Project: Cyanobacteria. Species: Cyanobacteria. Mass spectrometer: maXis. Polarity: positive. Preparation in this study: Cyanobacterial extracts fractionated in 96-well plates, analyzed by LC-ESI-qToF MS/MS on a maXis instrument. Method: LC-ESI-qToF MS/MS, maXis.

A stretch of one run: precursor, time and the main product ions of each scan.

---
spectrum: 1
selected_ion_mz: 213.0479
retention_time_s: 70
mz: [90.9817, 97.9943, 107.0017, 107.9967, 112.0703, 116.0043, 116.9975, 118.9229, 121.1027, 123.0769, 125.0093, 125.9812, 126.0102, 131.9163, 134.9779, 136.9360, 137.0010, 137.9998, 138.0185, 145.9845, 146.0063, 147.0058, 152.9878, 161.0529, 162.9752, 170.0120, 170.9108, 176.0072, 177.0099, 179.0698, 183.0940, 187.0486, 193.1995]
int: [139, 140, 235, 85, 75, 262, 69, 71, 88, 108, 144, 78, 73, 97, 71, 93, 845, 178, 73, 76, 999, 164, 80, 80, 63, 75, 75, 327, 93, 90, 61, 73, 71]

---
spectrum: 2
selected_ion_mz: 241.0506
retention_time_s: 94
mz: [94.9451, 112.9230, 116.9309, 134.9781, 147.9530, 152.9905, 156.9910, 162.9738, 163.9731, 164.9703, 165.9814, 178.9981, 180.9828, 185.1922, 193.9278, 198.9908, 201.0042, 209.9539, 237.9600]
int: [65, 61, 54, 64, 73, 62, 61, 999, 54, 62, 84, 87, 352, 73, 78, 140, 79, 67, 84]

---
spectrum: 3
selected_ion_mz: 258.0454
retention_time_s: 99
mz: [60.0063, 107.0865, 110.9819, 111.1182, 133.1006, 134.9543, 136.9012, 137.1015, 146.0087, 147.1156, 149.1339, 150.9517, 151.9218, 152.9700, 154.0950, 162.9734, 165.1621, 165.9096, 166.1096, 172.0027, 178.9444, 178.9709, 179.9483, 180.9444, 182.0511, 183.0457, 189.1624, 196.0532, 196.9559, 198.9501, 207.1790, 219.1048, 225.0760, 236.9328, 240.9897, 256.2654]
int: [64, 57, 62, 134, 92, 348, 69, 64, 73, 57, 59, 79, 94, 102, 69, 96, 65, 74, 62, 60, 999, 64, 166, 96, 68, 133, 171, 62, 174, 74, 110, 75, 66, 57, 83, 110]

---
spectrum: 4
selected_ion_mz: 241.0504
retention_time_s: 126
mz: [68.9548, 73.8827, 86.9508, 112.9569, 115.9605, 126.0126, 130.0901, 133.0984, 134.1058, 142.9808, 144.0439, 149.1292, 150.9620, 151.0843, 154.9815, 161.9635, 162.9733, 163.9763, 164.9694, 171.1167, 171.9689, 178.9476, 179.9765, 180.1260, 180.9821, 181.0485, 181.9855, 183.0405, 197.1191, 198.9917, 200.0013, 204.0028, 210.0520, 223.1707, 239.1323, 239.1648]
int: [68, 45, 44, 59, 42, 53, 52, 62, 65, 60, 50, 46, 47, 45, 54, 53, 999, 53, 48, 52, 69, 46, 57, 56, 262, 45, 45, 42, 42, 159, 48, 50, 47, 60, 57, 66]

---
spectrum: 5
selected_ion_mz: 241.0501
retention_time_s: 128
mz: [86.9582, 87.1123, 123.1368, 125.0986, 133.1030, 134.9782, 137.0318, 139.1102, 146.9986, 148.9883, 150.9547, 152.9512, 158.9717, 162.9727, 163.9704, 164.9662, 166.9519, 167.9818, 178.9796, 179.9739, 180.9040, 180.9836, 181.8553, 185.0705, 192.0841, 192.1062, 196.9208, 198.9923, 199.0963, 202.1004, 220.9727, 221.2330, 221.9498, 225.0106, 227.0867, 239.0922]
int: [33, 39, 32, 49, 49, 39, 35, 43, 36, 37, 33, 36, 33, 999, 32, 105, 40, 42, 37, 34, 34, 342, 42, 32, 47, 56, 41, 43, 34, 40, 40, 40, 32, 38, 35, 40]

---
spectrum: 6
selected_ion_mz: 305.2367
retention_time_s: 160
mz: [87.0249, 111.1140, 114.9619, 133.0983, 146.0110, 150.0464, 152.9461, 165.1313, 166.0582, 167.1060, 179.0672, 181.0510, 181.1233, 191.9543, 194.9954, 198.0224, 201.1057, 207.1006, 213.9628, 213.9832, 214.0531, 221.0819, 227.0384, 227.0894, 229.0275, 229.0748, 231.1311, 232.0637, 236.0698, 247.0974, 253.8740, 256.2223, 262.1032, 263.1383, 274.0389, 286.9645]
int: [544, 416, 495, 505, 534, 416, 564, 396, 485, 435, 999, 524, 574, 416, 425, 396, 425, 584, 653, 416, 396, 435, 455, 455, 416, 752, 564, 554, 564, 505, 396, 485, 514, 435, 475, 406]

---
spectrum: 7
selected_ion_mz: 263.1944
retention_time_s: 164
mz: [107.0885, 133.1006, 133.9491, 134.9411, 139.1078, 142.0615, 145.1037, 146.0159, 148.1107, 152.9265, 152.9831, 155.0623, 162.0901, 162.9728, 171.0984, 183.0571, 184.0297, 185.1123, 186.0651, 186.0895, 201.9390, 202.9780, 203.0801, 215.0733, 217.0533, 219.0975, 220.1041, 222.0594, 229.0879, 233.0318, 236.0455, 238.1115, 239.0600, 244.9721, 258.1178, 261.1323]
int: [81, 54, 56, 51, 54, 56, 56, 116, 100, 67, 58, 58, 52, 57, 65, 77, 68, 999, 58, 49, 52, 62, 71, 50, 70, 86, 143, 60, 51, 65, 54, 60, 57, 62, 68, 143]

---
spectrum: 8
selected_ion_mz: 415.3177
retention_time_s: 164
mz: [140.0669, 169.9966, 170.9995, 179.1419, 180.0432, 185.0784, 185.1160, 186.1157, 197.1171, 211.0017, 219.0973, 219.1749, 220.1022, 221.1067, 231.0919, 234.1113, 234.9767, 237.1043, 253.1234, 254.9755, 261.0832, 269.0259, 271.0957, 278.0125, 313.1002, 319.1531, 333.0941, 336.9727, 342.1167, 358.1550, 365.1171, 366.1253, 368.0162, 391.0937, 398.1212, 413.2152]
int: [50, 50, 63, 56, 61, 54, 100, 94, 62, 54, 999, 53, 160, 57, 62, 63, 50, 137, 58, 56, 66, 55, 56, 57, 59, 62, 56, 50, 67, 54, 54, 65, 83, 58, 56, 68]

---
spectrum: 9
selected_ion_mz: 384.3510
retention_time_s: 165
mz: [105.0721, 125.0563, 130.0871, 136.9566, 136.9732, 143.0903, 159.1097, 162.0927, 171.0360, 172.0498, 182.1102, 184.0966, 186.1187, 197.1162, 201.1538, 215.1396, 259.1259, 264.1580, 265.0172, 269.0261, 284.1137, 287.1132, 293.1219, 299.1909, 303.9785, 305.1301, 309.1030, 309.1783, 312.2031, 345.0304, 346.1312, 350.1161, 366.2371, 367.2457, 370.0766, 382.1232]
int: [463, 449, 796, 347, 449, 405, 340, 326, 318, 318, 318, 586, 413, 681, 463, 789, 326, 579, 326, 318, 478, 355, 326, 463, 326, 463, 355, 999, 347, 333, 318, 347, 854, 652, 362, 340]

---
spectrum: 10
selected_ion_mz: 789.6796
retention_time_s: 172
mz: [200.0913, 207.0663, 257.7152, 274.1840, 301.1750, 377.0100, 395.2165, 400.1725, 405.1473, 405.1994, 406.2284, 407.2313, 408.2034, 409.2086, 420.2073, 436.2125, 437.1963, 442.1779, 448.1955, 459.1234, 461.0995, 478.1176, 478.1742, 481.2224, 491.1782, 505.5710, 519.5668, 534.2274, 579.2510, 586.7890, 589.1628, 606.2234, 607.6533, 633.0604, 636.9964, 640.3000]
int: [126, 113, 117, 107, 109, 105, 111, 109, 188, 102, 999, 139, 132, 158, 105, 132, 141, 109, 105, 128, 109, 126, 111, 111, 109, 126, 105, 105, 120, 105, 162, 113, 115, 105, 117, 105]

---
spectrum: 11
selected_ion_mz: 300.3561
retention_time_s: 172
mz: [102.9979, 113.0584, 133.0662, 133.0974, 137.0585, 138.0397, 140.0669, 140.1433, 157.0508, 166.0553, 168.0643, 171.1245, 186.0518, 208.0668, 211.0219, 218.1187, 219.1005, 220.1019, 221.1038, 223.0921, 223.1311, 224.0814, 225.0717, 235.9721, 239.2354, 244.0885, 245.8449, 267.0714, 270.1106, 274.1181, 281.1748, 282.0928, 283.1552, 294.0969, 298.0830, 298.1348]
int: [193, 160, 163, 219, 187, 172, 163, 246, 231, 211, 160, 222, 160, 163, 166, 199, 563, 999, 495, 231, 157, 184, 211, 160, 216, 243, 157, 255, 157, 154, 190, 211, 166, 317, 157, 160]

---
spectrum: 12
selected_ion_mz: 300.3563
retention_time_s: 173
mz: [88.0003, 124.9917, 131.0859, 133.0639, 147.0724, 171.1211, 181.1115, 183.0538, 200.0884, 205.0612, 209.1502, 219.0981, 220.1026, 221.1026, 223.1379, 231.0899, 256.0678, 257.0544, 258.1817, 260.0843, 261.0735, 263.7358, 264.0882, 269.3230, 272.0899, 273.0879, 282.0869, 290.1451, 298.1266, 298.1841]
int: [249, 345, 241, 197, 305, 253, 253, 205, 221, 409, 261, 742, 999, 349, 493, 192, 205, 393, 313, 209, 229, 229, 217, 201, 205, 237, 253, 229, 281, 245]

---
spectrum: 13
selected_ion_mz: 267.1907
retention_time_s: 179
mz: [91.0596, 94.0708, 123.0793, 131.0313, 140.1399, 145.1061, 157.0956, 159.0817, 160.0270, 162.0166, 164.0822, 169.0536, 169.1054, 172.1201, 175.0562, 182.0350, 187.0263, 189.0962, 191.0650, 203.1453, 207.0692, 209.0854, 210.0819, 221.0731, 229.0848, 229.1191, 234.0782, 236.0882, 238.1819, 240.1040, 241.2678, 247.1287, 249.1094, 258.0986, 265.1045, 265.1418]
int: [426, 345, 595, 456, 353, 404, 345, 382, 389, 382, 411, 367, 404, 367, 382, 382, 382, 397, 448, 654, 389, 360, 544, 360, 463, 404, 367, 397, 353, 353, 382, 595, 544, 397, 999, 823]

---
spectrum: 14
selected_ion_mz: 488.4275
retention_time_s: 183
mz: [119.0837, 150.0904, 161.1036, 176.0712, 181.0442, 183.0604, 237.1088, 247.1299, 249.1093, 251.1232, 253.9756, 263.1674, 267.1208, 279.0286, 282.8739, 283.1384, 289.1530, 289.1800, 320.1918, 321.1554, 326.1473, 331.7082, 339.1860, 351.3146, 381.2522, 391.1330, 395.1650, 408.7114, 424.1400, 448.3622, 472.2261, 481.2551, 485.1889, 486.2773, 486.3044, 486.3501]
int: [152, 135, 133, 135, 179, 157, 179, 198, 999, 339, 133, 133, 191, 133, 126, 172, 138, 135, 135, 128, 131, 143, 138, 138, 150, 189, 128, 162, 128, 143, 213, 140, 160, 218, 252, 414]

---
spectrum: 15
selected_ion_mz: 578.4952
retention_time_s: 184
mz: [102.0530, 120.0802, 124.0929, 142.0841, 149.0659, 184.0996, 185.1353, 199.1398, 227.1402, 249.1078, 252.1592, 253.1636, 263.1771, 264.1548, 265.1595, 269.1564, 272.1221, 313.1759, 319.1175, 333.6898, 337.1543, 357.1690, 372.1078, 378.2352, 396.2448, 397.2540, 448.1727, 457.2365, 470.1543, 504.2727, 510.3062, 550.8089, 558.2401, 575.3115, 576.2024, 576.2712]
int: [241, 233, 214, 386, 218, 314, 432, 337, 302, 310, 310, 237, 214, 287, 360, 211, 218, 299, 425, 253, 287, 218, 241, 233, 999, 601, 214, 295, 233, 344, 226, 211, 264, 291, 241, 302]

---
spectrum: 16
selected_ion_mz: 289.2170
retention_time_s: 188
mz: [88.9904, 121.0742, 134.0594, 135.0876, 140.1139, 147.0793, 149.0596, 160.1301, 163.0869, 165.0826, 186.0811, 197.0489, 198.0696, 207.0260, 210.0545, 211.1283, 211.1691, 212.1533, 214.1315, 216.0516, 217.0589, 219.1747, 227.1503, 229.1192, 230.1036, 236.0604, 237.1469, 243.1667, 247.0891, 255.0991, 259.1158, 260.9800, 264.1137, 271.2002, 287.1197, 287.1831]
int: [569, 581, 616, 569, 546, 546, 604, 883, 569, 709, 616, 650, 639, 616, 534, 534, 662, 592, 616, 523, 523, 604, 790, 976, 732, 743, 790, 534, 616, 650, 604, 534, 743, 592, 534, 999]

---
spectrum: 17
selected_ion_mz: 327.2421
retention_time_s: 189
mz: [113.0604, 123.1167, 131.0828, 135.1121, 137.0976, 145.0615, 161.1338, 171.1165, 189.1254, 215.1052, 233.0742, 247.0899, 249.1078, 249.1416, 250.1446, 251.1203, 261.1755, 262.1902, 273.1837, 275.2160, 278.2453, 289.1393, 290.2439, 291.0744, 293.2681, 297.1216, 307.1518, 307.1895, 308.2578, 309.1312, 309.1586, 310.2342, 311.1438, 325.1170, 325.1599, 325.1961]
int: [177, 231, 228, 210, 245, 284, 186, 302, 399, 245, 242, 485, 207, 198, 269, 287, 263, 293, 180, 231, 272, 216, 396, 222, 201, 183, 242, 186, 266, 180, 242, 242, 204, 420, 999, 568]

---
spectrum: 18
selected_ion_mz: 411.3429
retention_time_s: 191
mz: [163.1101, 170.0460, 173.0953, 174.0469, 185.1137, 195.0989, 207.0950, 209.1122, 221.1027, 221.1516, 222.1171, 225.1288, 241.1103, 241.9855, 249.1442, 255.1019, 264.1368, 265.1383, 271.1155, 271.1646, 273.9535, 276.2207, 278.1487, 280.1635, 299.1378, 307.1541, 311.1107, 319.1533, 326.0973, 327.1622, 339.1734, 363.1771, 365.1877, 377.1712, 394.2073, 409.2177]
int: [299, 341, 299, 292, 384, 292, 341, 591, 561, 323, 292, 311, 299, 292, 402, 335, 359, 725, 365, 299, 432, 341, 451, 426, 292, 353, 311, 353, 353, 396, 299, 567, 713, 335, 420, 999]

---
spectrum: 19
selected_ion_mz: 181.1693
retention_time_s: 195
mz: [92.0534, 97.9671, 101.0019, 102.0791, 104.0040, 105.0688, 108.0874, 112.9907, 113.9657, 121.0981, 125.0594, 129.9040, 131.0814, 133.0632, 133.0800, 135.0798, 135.1172, 136.1132, 137.0524, 137.0939, 139.0745, 139.9680, 141.9556, 145.0994, 153.1242, 154.9929, 161.0925, 162.0774, 162.9728, 162.9906, 163.1102, 164.1112, 165.0879, 167.0803, 171.0906, 179.1066]
int: [172, 175, 999, 186, 165, 501, 182, 189, 168, 379, 235, 214, 186, 410, 193, 231, 389, 305, 175, 256, 291, 175, 312, 554, 301, 179, 256, 179, 284, 179, 491, 287, 294, 175, 242, 326]

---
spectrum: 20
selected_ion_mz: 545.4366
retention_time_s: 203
mz: [149.0976, 153.0496, 154.0630, 188.1118, 201.0310, 211.0625, 220.9105, 223.1183, 229.0729, 229.1362, 230.1644, 244.0513, 259.0722, 260.2577, 263.1289, 273.1834, 275.0810, 301.0890, 314.0925, 318.1211, 322.0497, 331.0978, 332.0993, 359.1265, 431.1886, 439.2124, 443.1818, 443.3390, 444.1890, 453.2589, 459.2131, 465.2319, 512.1466, 523.1835, 542.3208, 543.2849]
int: [230, 221, 240, 298, 352, 384, 221, 230, 280, 230, 240, 253, 484, 240, 226, 253, 230, 344, 303, 249, 235, 764, 339, 352, 357, 235, 999, 235, 850, 230, 240, 230, 235, 226, 389, 393]

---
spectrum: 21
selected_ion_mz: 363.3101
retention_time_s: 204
mz: [139.0773, 143.0855, 147.0878, 175.1137, 178.0889, 179.1499, 185.1949, 188.0773, 191.0706, 194.1495, 197.1022, 205.0926, 207.0975, 210.1355, 224.0862, 238.1227, 245.0985, 251.1375, 256.0928, 262.1453, 267.1365, 286.1360, 286.3045, 289.1844, 303.1222, 305.1695, 315.1794, 316.0900, 316.1737, 317.1805, 320.0959, 325.2892, 329.1657, 343.3250, 361.1635, 361.1991]
int: [168, 196, 178, 182, 172, 172, 196, 175, 330, 175, 185, 192, 268, 254, 175, 240, 192, 192, 189, 172, 172, 172, 271, 199, 175, 199, 240, 175, 724, 264, 175, 227, 347, 175, 408, 999]

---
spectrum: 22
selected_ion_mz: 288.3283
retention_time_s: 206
mz: [106.0851, 107.0494, 112.0725, 129.0686, 130.0742, 131.0860, 133.0961, 143.1688, 144.1026, 153.0964, 159.1122, 161.0582, 165.0905, 169.0967, 173.0246, 177.0548, 185.1337, 186.1116, 189.1283, 195.1684, 209.1131, 210.1154, 210.1529, 220.1187, 227.1997, 228.1995, 237.1198, 237.1841, 241.1690, 245.0905, 255.2012, 260.0651, 265.1337, 268.0088, 273.1012, 286.3136]
int: [283, 197, 164, 186, 164, 313, 168, 190, 201, 201, 194, 171, 164, 168, 231, 179, 186, 164, 179, 164, 429, 224, 227, 183, 999, 563, 190, 197, 190, 224, 190, 194, 194, 194, 186, 168]

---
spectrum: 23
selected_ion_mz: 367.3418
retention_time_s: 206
mz: [103.0525, 105.0047, 115.0772, 137.0690, 144.1418, 147.1192, 149.1267, 153.0964, 167.0161, 172.1176, 174.1276, 179.1446, 189.1283, 193.0864, 201.1058, 207.0966, 225.0732, 239.0915, 242.1287, 249.1442, 256.2926, 263.1579, 271.0827, 291.1585, 293.1321, 319.0608, 321.1664, 333.1656, 348.1791, 349.1949, 353.1009, 364.8596, 365.1581, 365.1912, 365.2272, 367.3410]
int: [138, 168, 140, 130, 125, 123, 123, 143, 125, 160, 123, 305, 185, 125, 125, 338, 125, 250, 150, 138, 125, 125, 143, 170, 163, 125, 140, 205, 143, 143, 128, 180, 260, 308, 999, 143]

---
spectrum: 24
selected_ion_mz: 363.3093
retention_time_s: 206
mz: [105.0659, 117.0687, 119.0837, 120.9781, 132.0789, 136.0854, 139.0726, 147.1144, 163.1075, 165.0602, 172.1463, 174.0652, 179.1409, 183.1293, 187.0489, 193.0753, 202.0566, 202.1088, 207.0989, 237.1596, 239.0786, 243.1444, 250.0841, 261.1520, 270.1433, 285.0938, 291.2716, 293.1471, 296.6754, 301.1889, 320.2704, 339.1129, 343.1333, 351.1668, 359.1876, 361.1976]
int: [222, 204, 256, 256, 204, 239, 252, 209, 282, 234, 222, 209, 217, 222, 256, 230, 222, 204, 799, 213, 239, 234, 248, 391, 234, 209, 209, 230, 265, 209, 213, 222, 226, 234, 282, 999]

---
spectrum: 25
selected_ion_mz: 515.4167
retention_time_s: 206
mz: [131.0678, 135.1196, 141.0672, 161.0784, 177.0972, 180.0386, 180.1020, 189.1584, 198.1092, 199.0569, 201.1058, 243.0627, 244.0761, 248.1277, 249.2416, 263.1335, 279.1185, 281.1733, 283.1686, 313.1460, 329.0719, 330.0977, 336.1369, 353.1682, 355.1602, 367.1389, 368.0926, 368.2430, 375.1695, 390.9482, 421.1133, 446.2318, 463.1870, 479.1929, 512.2707, 513.2811]
int: [290, 308, 351, 296, 358, 722, 321, 314, 290, 284, 296, 308, 419, 345, 321, 339, 345, 296, 358, 290, 339, 370, 290, 296, 296, 389, 339, 321, 296, 389, 290, 308, 308, 308, 715, 999]

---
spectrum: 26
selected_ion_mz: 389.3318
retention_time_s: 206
mz: [97.0623, 107.0865, 136.0761, 137.0969, 145.0954, 163.0720, 175.0510, 176.0660, 178.0855, 187.0244, 189.0052, 197.0563, 204.0987, 205.0955, 221.1531, 257.0800, 258.1109, 259.7476, 260.1357, 260.2128, 262.1292, 275.2394, 280.1433, 294.2403, 308.9738, 309.2114, 310.1972, 311.1789, 313.0838, 316.0823, 319.0892, 322.2354, 342.2009, 344.1544, 351.1904, 387.1975]
int: [298, 311, 305, 324, 480, 428, 331, 331, 305, 383, 337, 331, 486, 337, 350, 324, 999, 305, 305, 357, 311, 311, 318, 350, 441, 357, 337, 428, 344, 305, 357, 337, 311, 363, 383, 519]

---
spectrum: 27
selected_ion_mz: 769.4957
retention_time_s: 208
mz: [138.1098, 190.0761, 202.0917, 206.1225, 236.1279, 243.0357, 251.0856, 258.1136, 264.1043, 269.1270, 280.0946, 281.1064, 281.1331, 292.1924, 329.1691, 351.1665, 354.0996, 356.2107, 365.1901, 379.2501, 393.1837, 395.1974, 396.1403, 397.1452, 398.1389, 406.1049, 419.1962, 425.2594, 433.1160, 460.2921, 470.6548, 601.4008, 606.3147, 627.6598, 672.5720, 760.3434]
int: [46, 48, 37, 40, 40, 42, 40, 125, 41, 36, 101, 44, 42, 41, 61, 41, 40, 53, 43, 39, 41, 76, 999, 221, 60, 37, 37, 56, 38, 39, 46, 44, 39, 37, 43, 42]

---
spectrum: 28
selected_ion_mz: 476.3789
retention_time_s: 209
mz: [149.0537, 174.1045, 181.0881, 182.0054, 185.1298, 189.0926, 191.1145, 202.0577, 202.0888, 212.0665, 217.1148, 221.1352, 224.9118, 249.0686, 265.1886, 267.1201, 271.1055, 281.1230, 302.1459, 303.8153, 321.0897, 326.1509, 345.2187, 360.0930, 361.6692, 362.1007, 370.9648, 397.1689, 407.2123, 419.0862, 427.2065, 428.2723, 430.1108, 438.1868, 473.2077, 474.2470]
int: [510, 601, 479, 622, 459, 999, 459, 520, 459, 551, 459, 561, 479, 530, 489, 571, 489, 500, 469, 479, 500, 520, 510, 510, 489, 561, 622, 510, 489, 479, 489, 469, 540, 469, 704, 989]

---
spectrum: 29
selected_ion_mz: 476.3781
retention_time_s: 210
mz: [105.0843, 123.0506, 130.0198, 137.0969, 144.0845, 155.0698, 181.1181, 204.9986, 217.1589, 227.0716, 234.1266, 238.0951, 242.0384, 247.1215, 249.0782, 257.1119, 265.1791, 274.9820, 282.1016, 301.1008, 316.1496, 319.1532, 334.0095, 359.1876, 370.1876, 373.2258, 388.1247, 413.1889, 425.2451, 435.4965, 440.2763, 441.7555, 443.1576, 463.1013, 473.2423, 474.2403]
int: [539, 584, 528, 629, 517, 528, 528, 707, 561, 674, 584, 932, 561, 517, 561, 640, 528, 539, 539, 517, 539, 528, 539, 550, 561, 595, 640, 539, 584, 595, 696, 550, 696, 539, 999, 651]

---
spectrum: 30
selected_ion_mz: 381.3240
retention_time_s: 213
mz: [105.0676, 138.1031, 148.0718, 152.0660, 157.0759, 169.0373, 195.0984, 196.1025, 199.1442, 203.1088, 221.1116, 231.1044, 235.1327, 237.1100, 265.1432, 266.1523, 288.1021, 293.1399, 295.1521, 302.2733, 302.3070, 302.3402, 305.1402, 311.2093, 313.1371, 318.2351, 322.6502, 333.1670, 335.1773, 338.3992, 349.1621, 358.1744, 361.1999, 379.1730, 379.2095, 379.2454]
int: [118, 60, 55, 53, 56, 78, 197, 81, 71, 53, 167, 53, 59, 75, 69, 54, 60, 132, 57, 85, 53, 61, 61, 58, 53, 95, 55, 85, 130, 61, 58, 58, 132, 69, 350, 999]

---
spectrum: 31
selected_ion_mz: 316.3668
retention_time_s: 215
mz: [125.0630, 133.0990, 145.0990, 153.0940, 162.9746, 169.0202, 171.1142, 172.1204, 175.1065, 177.1318, 177.1689, 180.9843, 182.7769, 183.0002, 189.0847, 204.1451, 210.0867, 213.0822, 215.0939, 216.1779, 232.1369, 233.2265, 233.2508, 237.0709, 240.1013, 240.9866, 245.1157, 253.2155, 263.2324, 277.1178, 277.1732, 280.2605, 286.9010, 293.6776, 298.2738, 309.1487]
int: [171, 156, 178, 178, 999, 156, 200, 167, 302, 203, 171, 193, 196, 160, 232, 167, 171, 196, 193, 232, 229, 160, 163, 200, 232, 570, 207, 163, 189, 160, 189, 538, 171, 174, 570, 207]

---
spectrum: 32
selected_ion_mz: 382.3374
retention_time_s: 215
mz: [107.0825, 148.0751, 151.1137, 164.1193, 169.0401, 170.1214, 171.0414, 176.1031, 180.0594, 181.0834, 183.1160, 186.0680, 195.0994, 204.1365, 237.1097, 238.1106, 288.2258, 291.2325, 293.1306, 294.1245, 295.1505, 302.2671, 304.2282, 307.1814, 318.2366, 319.2438, 322.1214, 333.1663, 336.1263, 341.1609, 343.1656, 348.2779, 361.1515, 367.1773, 379.2466, 380.2461]
int: [361, 307, 313, 301, 463, 313, 355, 307, 355, 307, 313, 331, 307, 313, 487, 367, 457, 313, 445, 319, 313, 494, 409, 487, 999, 740, 355, 325, 313, 319, 319, 415, 343, 313, 428, 927]

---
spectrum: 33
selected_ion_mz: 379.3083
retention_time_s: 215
mz: [113.0660, 121.0635, 126.0708, 148.0773, 149.0928, 155.0303, 163.0426, 165.0958, 193.0838, 195.1005, 197.1583, 199.0908, 205.0870, 221.1114, 235.1326, 237.0066, 237.1109, 252.1318, 255.1283, 260.1992, 280.2601, 281.1435, 289.1767, 292.1554, 292.1895, 302.2670, 303.1548, 309.1837, 313.1428, 314.8775, 318.2397, 323.0434, 333.1667, 363.2178, 377.1905, 377.2347]
int: [426, 420, 318, 388, 369, 369, 350, 324, 331, 585, 420, 401, 872, 534, 337, 331, 566, 350, 324, 458, 331, 331, 674, 413, 369, 452, 324, 331, 324, 375, 885, 343, 789, 413, 999, 738]

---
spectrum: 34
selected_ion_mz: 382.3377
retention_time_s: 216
mz: [151.0769, 157.1007, 160.9724, 162.1054, 169.0396, 171.0419, 173.0105, 174.9695, 177.0919, 183.1185, 188.0708, 211.0625, 233.1868, 237.1064, 249.1631, 251.1268, 255.0518, 255.1408, 260.2018, 261.2023, 263.1482, 270.0681, 288.1458, 293.1359, 304.2214, 306.0670, 309.2954, 318.2402, 325.0812, 333.1641, 335.1783, 342.2530, 345.1561, 350.3023, 364.3079, 380.2444]
int: [374, 530, 319, 333, 340, 381, 374, 374, 354, 347, 326, 326, 489, 761, 326, 394, 326, 360, 999, 340, 319, 347, 333, 326, 394, 347, 360, 931, 340, 394, 394, 394, 374, 340, 381, 877]

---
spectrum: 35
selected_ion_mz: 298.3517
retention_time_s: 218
mz: [109.1006, 250.2519, 262.2538, 263.2385, 278.2468, 279.2481, 280.2632, 281.2667]
int: [30, 72, 50, 31, 170, 51, 999, 175]

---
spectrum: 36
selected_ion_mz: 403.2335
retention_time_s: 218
mz: [105.0699, 131.0746, 139.1078, 153.0938, 156.0346, 172.0444, 174.0677, 175.1117, 176.1478, 178.0994, 184.0944, 195.1013, 203.1043, 214.9244, 217.0819, 217.1178, 218.0910, 220.9311, 221.1234, 222.0979, 227.1135, 234.9736, 235.0934, 236.0953, 238.1686, 242.0782, 256.9554, 272.1615, 282.2418, 285.1437, 290.1078, 297.1278, 317.0983, 341.1508, 349.1992, 401.1998]
int: [183, 115, 111, 146, 107, 126, 101, 97, 97, 97, 97, 268, 124, 105, 115, 119, 101, 101, 95, 119, 119, 97, 999, 212, 97, 99, 97, 97, 113, 99, 95, 107, 113, 113, 101, 134]

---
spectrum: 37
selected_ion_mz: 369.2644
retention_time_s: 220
mz: [121.1030, 135.0824, 136.1134, 145.1001, 152.0741, 155.0675, 159.0999, 165.8663, 173.0955, 186.0193, 192.1202, 207.2099, 239.0881, 241.1323, 247.1667, 260.2196, 279.1673, 287.1607, 292.9305, 295.1820, 299.2036, 305.2084, 309.1461, 310.1492, 333.2019, 340.1255, 344.1708, 350.2639, 350.3013, 354.6622, 363.1965, 365.2303, 366.2316, 367.1665, 367.2450, 367.3034]
int: [134, 139, 146, 236, 163, 134, 139, 134, 202, 148, 134, 141, 280, 190, 190, 153, 185, 160, 158, 357, 187, 204, 216, 170, 170, 209, 139, 143, 168, 143, 158, 318, 374, 148, 999, 216]

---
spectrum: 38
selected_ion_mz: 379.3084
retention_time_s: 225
mz: [115.0751, 119.0816, 122.1144, 131.0847, 134.0758, 136.1179, 143.1069, 211.0567, 218.0689, 219.1367, 221.1132, 223.0331, 224.1547, 229.0247, 233.1504, 252.1336, 254.1502, 265.2115, 278.1952, 293.1349, 301.2907, 305.1349, 310.2515, 311.2027, 313.2165, 317.1623, 324.0990, 333.1642, 333.1898, 335.1746, 336.2428, 337.1336, 348.1940, 359.1749, 361.2004, 377.2313]
int: [278, 205, 228, 223, 201, 260, 201, 205, 228, 265, 205, 228, 214, 214, 210, 233, 205, 201, 219, 255, 255, 205, 210, 205, 337, 324, 251, 315, 452, 356, 201, 292, 228, 251, 233, 999]

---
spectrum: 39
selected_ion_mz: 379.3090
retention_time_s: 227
mz: [129.0686, 135.0499, 143.0886, 156.0774, 165.0702, 169.0432, 188.9232, 205.1241, 208.0583, 221.1158, 223.0985, 236.1343, 236.1649, 238.1102, 245.1934, 258.1052, 263.1709, 270.1892, 273.1473, 278.2052, 279.1219, 281.1467, 282.2588, 287.0896, 290.1420, 291.1461, 293.1288, 307.1611, 323.2220, 330.2244, 345.2126, 350.2577, 374.2683, 377.1911, 377.2268, 377.2865]
int: [746, 462, 395, 462, 373, 365, 335, 335, 328, 432, 350, 611, 388, 350, 425, 388, 380, 335, 335, 373, 328, 365, 507, 335, 343, 358, 358, 335, 425, 335, 328, 328, 380, 999, 887, 425]

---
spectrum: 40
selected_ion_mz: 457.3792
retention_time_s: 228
mz: [129.0551, 144.0792, 152.9857, 156.1073, 160.0776, 169.1004, 178.0413, 183.0756, 185.0137, 186.1359, 187.0355, 188.0737, 189.0491, 199.0599, 204.0797, 210.0867, 219.0368, 223.0986, 234.9923, 261.1253, 271.0928, 279.1320, 283.2057, 284.1508, 296.0317, 322.8038, 323.6767, 329.1144, 330.1234, 360.1577, 406.2499, 443.2753, 454.1790, 455.0956, 455.2380, 455.3167]
int: [505, 924, 591, 999, 548, 580, 548, 591, 645, 559, 580, 580, 537, 548, 580, 526, 526, 601, 548, 548, 838, 526, 580, 559, 537, 601, 569, 580, 634, 709, 537, 634, 516, 548, 559, 516]
